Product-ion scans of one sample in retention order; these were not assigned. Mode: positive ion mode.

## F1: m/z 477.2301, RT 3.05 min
124.074|5
135.117|5
198.092|5
204.083|5
253.142|5
279.134|6
293.142|5
297.159|5
317.071|6
360.221|5
416.261|5
419.239|7
426.659|5
448.240|5
457.698|5
475.230|7
475.315|5
477.232|100

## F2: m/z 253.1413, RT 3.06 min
91.056|6
95.049|5
118.038|6
121.038|5
137.095|5
175.113|10
176.068|5
185.112|6
189.128|5
191.040|6
191.065|5
203.112|6
207.100|9
219.130|5
232.092|6
235.133|12
249.133|6
253.142|100

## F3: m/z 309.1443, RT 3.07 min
92.990|6
99.080|8
110.066|5
121.032|5
123.041|5
139.050|10
167.070|8
193.081|6
233.119|6
252.057|6
270.186|5
278.038|7
287.115|7
291.141|16
292.138|7
292.777|6
307.151|9
309.144|100

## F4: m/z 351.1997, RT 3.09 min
89.058|30
97.026|18
118.074|19
133.083|22
134.093|18
144.074|17
166.085|36
167.067|27
179.081|18
188.104|49
203.040|18
221.132|19
228.059|21
230.115|21
232.125|19
235.137|17
310.088|100
310.163|19

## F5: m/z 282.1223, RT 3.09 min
101.065|68
119.080|57
130.050|52
157.101|57
193.045|48
197.079|65
210.088|57
227.104|52
227.133|54
241.107|54
241.144|59
245.068|100
245.134|94
254.102|50
264.077|51
264.160|60
265.131|53
267.110|54

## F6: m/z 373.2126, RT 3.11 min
89.059|57
133.086|82
144.076|60
151.046|16
166.089|39
167.073|18
177.110|33
188.102|100
191.145|27
191.173|18
193.083|27
210.115|34
221.139|43
232.128|39
254.142|31
283.166|14
303.196|14
373.211|37

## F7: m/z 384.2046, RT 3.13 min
89.060|4
133.084|9
155.099|6
177.111|6
181.051|3
199.126|7
221.134|3
233.057|3
243.145|4
291.109|2
306.096|3
310.090|4
319.094|4
361.167|2
365.124|4
382.177|3
382.694|3
384.204|100

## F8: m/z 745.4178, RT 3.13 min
293.114|2
310.100|2
359.103|2
371.147|2
377.094|2
398.181|2
409.212|2
414.156|2
477.129|3
491.175|2
574.749|2
591.584|2
607.318|2
701.125|2
742.837|2
743.338|2
743.385|2
745.416|100

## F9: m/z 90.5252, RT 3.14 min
79.020|40
80.018|32
82.020|33
88.023|100
88.110|7

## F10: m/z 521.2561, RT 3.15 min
151.039|4
253.047|3
267.154|6
279.167|3
307.148|5
342.187|3
357.175|3
373.170|3
375.196|4
404.199|3
414.192|3
454.548|3
466.794|5
470.223|4
498.813|4
512.275|4
518.345|3
521.256|100

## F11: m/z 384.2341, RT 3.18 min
89.058|80
90.063|16
102.063|19
124.081|43
133.086|100
153.051|16
153.081|17
155.098|71
177.111|100
221.137|68
243.149|25
245.066|41
266.073|16
319.090|17
322.144|16
329.043|17
382.197|27
382.238|21

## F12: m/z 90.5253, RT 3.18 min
79.017|89
81.858|17
88.005|40
88.023|100
88.506|36
90.523|100

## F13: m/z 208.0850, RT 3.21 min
86.096|23
93.069|27
97.099|44
111.102|23
125.097|85
133.105|23
139.008|21
141.047|22
153.026|22
171.100|28
177.053|32
179.030|24
179.102|25
189.039|22
189.110|24
191.142|22
205.053|23
208.086|100

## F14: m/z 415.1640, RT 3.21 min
89.059|45
133.087|40
144.075|22
166.089|15
177.114|21
188.105|23
209.049|36
210.114|16
220.918|11
227.059|63
228.059|15
232.138|13
245.068|55
254.143|14
263.079|28
395.226|13
413.205|72
415.164|100

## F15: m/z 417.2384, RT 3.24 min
89.059|58
101.063|29
133.087|36
134.090|30
144.077|33
166.092|69
171.032|30
173.068|45
189.175|30
205.082|29
209.047|46
211.136|31
225.090|31
227.058|77
232.133|32
324.098|40
415.162|100
417.236|83

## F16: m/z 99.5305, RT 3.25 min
79.015|49
87.005|54
88.004|57
88.020|100
90.016|48
91.027|54
98.006|54

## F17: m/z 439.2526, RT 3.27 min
89.060|42
131.067|29
133.089|33
166.089|77
177.111|34
188.100|40
210.115|43
221.141|27
227.106|22
232.132|23
254.140|36
255.119|32
276.166|23
400.209|32
433.236|22
437.245|32
437.252|38
439.253|100

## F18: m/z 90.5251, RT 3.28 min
79.016|26
82.047|18
88.022|100
88.527|36
90.523|31

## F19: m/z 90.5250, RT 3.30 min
79.018|100
81.507|55
82.531|21
88.021|65
89.024|66
90.525|55

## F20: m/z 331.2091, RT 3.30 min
108.059|7
137.961|7
151.046|7
157.083|7
163.086|7
169.057|7
199.118|7
219.887|7
267.071|8
285.044|6
285.070|7
288.177|7
292.058|9
297.217|7
310.079|7
316.136|9
329.192|11
331.210|100

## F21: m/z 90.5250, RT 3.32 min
79.016|50
81.520|18
88.005|14
88.023|100
88.173|8
88.506|17
88.525|17
90.525|33

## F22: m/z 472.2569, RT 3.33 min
89.059|31
133.086|49
146.095|12
177.112|34
185.085|12
221.141|16
233.077|19
243.143|15
254.138|14
263.129|32
264.129|13
297.125|12
429.176|14
462.265|12
462.761|18
469.249|21
470.285|16
472.256|100

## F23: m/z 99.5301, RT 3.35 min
88.000|87
88.015|83
97.134|100

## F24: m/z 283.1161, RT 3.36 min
99.118|16
123.046|19
124.052|15
126.028|16
137.065|13
161.052|15
202.075|15
205.119|14
223.135|20
233.060|18
246.827|15
261.104|18
265.118|17
265.143|14
271.077|14
273.109|16
281.276|15
283.117|100

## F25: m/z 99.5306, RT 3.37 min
88.000|89
97.007|100
97.027|84
98.005|89

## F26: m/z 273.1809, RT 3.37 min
158.115|39
159.118|46
165.126|38
167.062|41
175.957|41
189.084|45
194.149|38
196.130|47
204.071|40
206.941|40
209.996|43
211.030|39
236.132|41
236.794|44
237.165|81
241.141|43
255.174|100
273.177|88

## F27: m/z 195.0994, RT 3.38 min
105.035|58
107.850|41
110.979|42
113.961|37
115.913|27
133.084|40
136.072|41
137.091|39
143.028|42
150.028|41
159.115|26
173.086|38
176.100|40
177.121|39
178.012|36
185.085|50
186.132|40
195.099|100

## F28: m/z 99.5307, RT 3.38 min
88.018|23
88.035|100
97.003|88

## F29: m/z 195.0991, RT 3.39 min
91.056|27
110.064|30
112.025|24
123.116|27
123.977|23
130.962|21
138.061|47
141.978|23
155.055|56
158.060|24
164.061|33
167.073|32
173.065|48
174.059|28
177.094|24
180.057|20
192.156|24
195.098|100

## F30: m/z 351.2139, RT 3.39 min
86.100|11
95.082|10
123.121|10
169.137|11
179.078|13
205.073|10
218.099|12
245.076|11
254.150|11
257.115|11
273.201|10
291.124|12
327.146|12
331.169|11
333.207|12
334.231|10
349.178|17
351.213|100

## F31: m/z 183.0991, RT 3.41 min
95.084|22
97.969|41
99.042|22
99.975|21
109.081|22
125.986|25
138.059|25
141.066|23
141.960|28
150.057|27
155.099|25
160.057|42
160.981|26
161.042|23
161.087|29
167.106|25
173.060|24
183.098|100

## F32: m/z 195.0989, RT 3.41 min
91.052|13
102.963|12
133.066|7
135.083|18
150.043|16
151.073|13
153.098|11
155.050|7
158.063|12
159.050|15
162.059|19
165.026|7
167.145|10
170.959|10
173.063|14
173.084|14
181.054|12
195.099|100

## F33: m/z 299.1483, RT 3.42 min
81.070|11
110.102|11
134.101|10
137.090|10
141.092|17
159.125|11
190.128|10
191.112|11
223.133|10
224.166|10
227.047|10
229.068|11
243.042|11
258.141|10
276.153|10
286.130|13
297.172|10
299.146|100

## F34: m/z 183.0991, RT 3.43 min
97.068|20
97.968|20
97.992|22
100.033|20
121.102|23
133.036|28
141.958|44
143.962|29
145.058|20
155.077|23
156.137|35
159.969|20
160.028|23
160.054|23
161.978|23
168.052|20
172.046|20
183.097|100

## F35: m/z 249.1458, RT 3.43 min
125.063|22
131.065|16
149.101|18
156.060|25
158.083|16
178.129|25
183.007|14
187.078|18
192.977|17
195.145|14
197.087|20
204.140|15
217.073|18
226.062|14
227.114|19
231.050|15
231.147|17
249.146|100

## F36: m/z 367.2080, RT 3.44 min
99.042|22
146.091|20
161.047|20
164.105|24
168.053|21
233.112|28
241.149|20
247.096|20
251.134|41
260.115|20
267.826|21
293.143|29
296.171|19
300.196|23
301.100|24
350.187|22
365.191|65
367.206|100

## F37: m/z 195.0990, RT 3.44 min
107.064|22
109.069|13
110.066|26
113.024|12
114.968|26
121.062|20
122.050|23
134.066|22
136.074|24
153.069|29
155.047|15
162.023|8
164.066|32
173.133|19
177.086|19
195.099|100

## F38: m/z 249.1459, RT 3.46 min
110.974|17
130.034|22
149.013|19
156.994|17
157.061|18
167.055|20
174.027|21
176.068|17
182.036|20
193.118|18
205.159|19
208.064|18
214.071|20
217.066|17
218.070|24
233.155|17
239.112|20
249.146|100

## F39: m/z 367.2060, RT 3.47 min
97.105|25
105.069|21
121.041|22
191.104|21
214.126|21
230.086|21
251.128|53
267.162|21
292.138|24
293.104|21
299.703|23
331.194|24
349.181|31
351.108|23
351.184|24
365.144|27
365.192|100
367.201|74

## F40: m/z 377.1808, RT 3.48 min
111.044|17
111.081|19
157.085|21
185.081|35
186.081|14
203.091|43
204.093|16
213.112|100
214.114|17
231.011|12
231.123|94
232.122|19
296.120|12
342.171|18
359.170|98
360.173|31
370.979|12
377.184|13

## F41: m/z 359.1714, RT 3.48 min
95.085|45
101.060|28
111.090|27
157.086|34
213.166|28
225.085|26
241.163|24
254.209|24
256.218|39
270.196|26
288.147|25
303.851|26
313.188|25
342.248|26
346.096|30
356.375|26
357.267|26
359.167|100

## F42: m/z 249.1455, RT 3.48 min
95.047|11
102.088|11
151.909|11
166.998|10
171.081|13
173.091|10
179.057|12
183.074|12
193.040|11
209.094|10
213.057|13
215.056|10
217.066|14
223.071|12
230.114|12
237.131|11
238.073|10
249.146|100

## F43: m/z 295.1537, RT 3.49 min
95.055|29
100.087|30
163.107|30
169.048|73
170.054|28
194.109|28
208.065|29
211.072|40
221.122|31
247.969|30
259.050|34
263.783|32
277.154|69
278.111|28
279.140|33
286.167|30
293.196|29
295.156|100

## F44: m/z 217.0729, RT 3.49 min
83.051|36
88.954|37
129.085|32
138.973|40
143.018|36
148.067|42
159.135|43
170.153|34
173.133|38
180.137|35
182.071|31
182.977|45
186.062|69
189.092|40
199.066|34
204.066|37
208.070|44
217.075|100

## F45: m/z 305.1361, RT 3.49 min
122.037|27
123.076|24
123.116|22
138.058|26
139.055|22
153.091|22
156.112|21
164.051|23
167.068|24
171.107|22
173.016|22
174.093|25
201.004|22
219.141|24
238.076|37
254.179|24
289.178|23
305.139|100

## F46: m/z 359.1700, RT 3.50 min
95.049|18
101.058|18
111.046|18
111.079|20
111.119|20
112.076|18
162.071|19
167.070|22
184.082|19
203.021|20
213.114|30
303.016|18
327.158|19
334.142|20
339.137|22
339.192|19
342.168|20
359.168|100

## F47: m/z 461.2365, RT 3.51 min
111.043|19
129.056|44
148.077|19
163.041|19
185.079|24
203.090|37
233.074|37
249.148|22
312.667|20
315.839|21
317.124|54
331.138|83
332.135|20
338.024|20
379.704|20
406.188|21
444.219|29
461.236|100

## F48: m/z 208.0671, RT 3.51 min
101.059|37
102.058|42
111.045|71
111.081|69
139.116|56
144.041|39
149.062|37
152.953|38
153.044|37
153.091|77
162.059|39
163.113|37
163.152|40
165.131|40
185.042|43
187.056|38
196.872|43
208.067|100

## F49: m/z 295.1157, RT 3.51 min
95.047|21
128.112|25
142.063|23
149.058|21
155.102|22
169.055|39
217.068|25
233.130|24
241.079|22
250.130|24
252.086|23
257.053|23
258.135|26
270.900|24
274.172|21
277.124|34
279.155|29
295.114|100

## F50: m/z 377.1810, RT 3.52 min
111.044|12
157.084|23
185.081|24
186.085|12
203.093|15
205.127|9
213.111|66
214.115|11
231.123|52
232.124|10
260.005|9
263.119|12
359.170|100
360.179|33
361.175|12
361.186|9
370.699|8
375.183|11

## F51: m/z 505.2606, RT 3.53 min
103.078|4
168.085|5
212.771|4
219.058|4
230.171|4
240.138|4
248.063|4
294.127|4
329.108|4
361.132|4
371.093|4
398.710|4
407.685|4
460.136|5
461.012|4
483.133|4
487.141|4
505.261|100

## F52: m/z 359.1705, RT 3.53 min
102.066|60
107.080|62
157.088|58
161.057|62
166.073|66
185.110|59
189.062|61
208.131|62
223.082|64
230.117|63
238.221|83
241.138|57
253.082|76
257.232|100
273.082|76
299.138|59
355.684|65
356.751|62

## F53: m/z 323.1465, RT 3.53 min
89.060|9
94.046|8
109.060|8
130.928|9
131.001|10
133.093|9
139.057|10
185.077|10
213.172|9
215.129|9
218.122|9
257.074|10
259.050|10
280.152|9
280.282|12
289.148|9
290.086|10
323.144|100

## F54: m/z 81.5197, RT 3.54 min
79.018|48
79.117|20
79.518|100

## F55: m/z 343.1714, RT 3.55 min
88.037|13
91.054|13
105.070|14
111.044|13
112.069|13
137.061|15
161.062|13
163.074|13
172.111|14
179.083|13
179.105|13
195.097|13
214.140|14
227.038|13
276.828|13
302.064|13
309.168|18
343.172|100

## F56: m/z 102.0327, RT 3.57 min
79.016|67
79.089|4
79.112|11
80.010|10
81.012|12
88.022|100
91.026|22
97.027|11
100.032|14

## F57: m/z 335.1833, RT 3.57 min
99.038|31
109.100|35
133.066|35
168.080|31
225.016|32
227.137|32
267.064|39
272.074|34
273.148|31
283.199|34
297.165|30
301.131|33
307.191|31
313.089|38
313.184|39
316.210|34
333.144|32
335.179|100

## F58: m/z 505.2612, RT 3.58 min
165.090|15
183.152|15
196.163|20
215.070|16
216.102|16
222.105|14
235.094|15
253.082|15
268.158|14
274.106|16
279.088|24
314.115|16
365.190|23
388.240|15
438.705|15
440.178|15
454.892|16
505.263|100

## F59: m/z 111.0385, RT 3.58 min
77.997|21
79.016|85
87.005|41
88.023|100
91.024|26
97.026|50
98.961|35
100.004|52
100.031|50
108.992|27

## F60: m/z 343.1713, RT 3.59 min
160.091|60
169.088|48
179.078|55
183.144|55
190.112|60
242.165|51
256.048|49
257.039|52
260.930|49
305.174|52
307.185|70
308.109|54
322.105|51
324.216|49
330.658|53
334.142|56
341.241|100
343.174|79

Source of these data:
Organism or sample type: Homo sapiens
MS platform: maXis
Time: 4 months after first collection (Time2)
Method: maXis Impact, ESI positive
Extract: ethanol-water (1:1)
Material: hand skin swab
Project: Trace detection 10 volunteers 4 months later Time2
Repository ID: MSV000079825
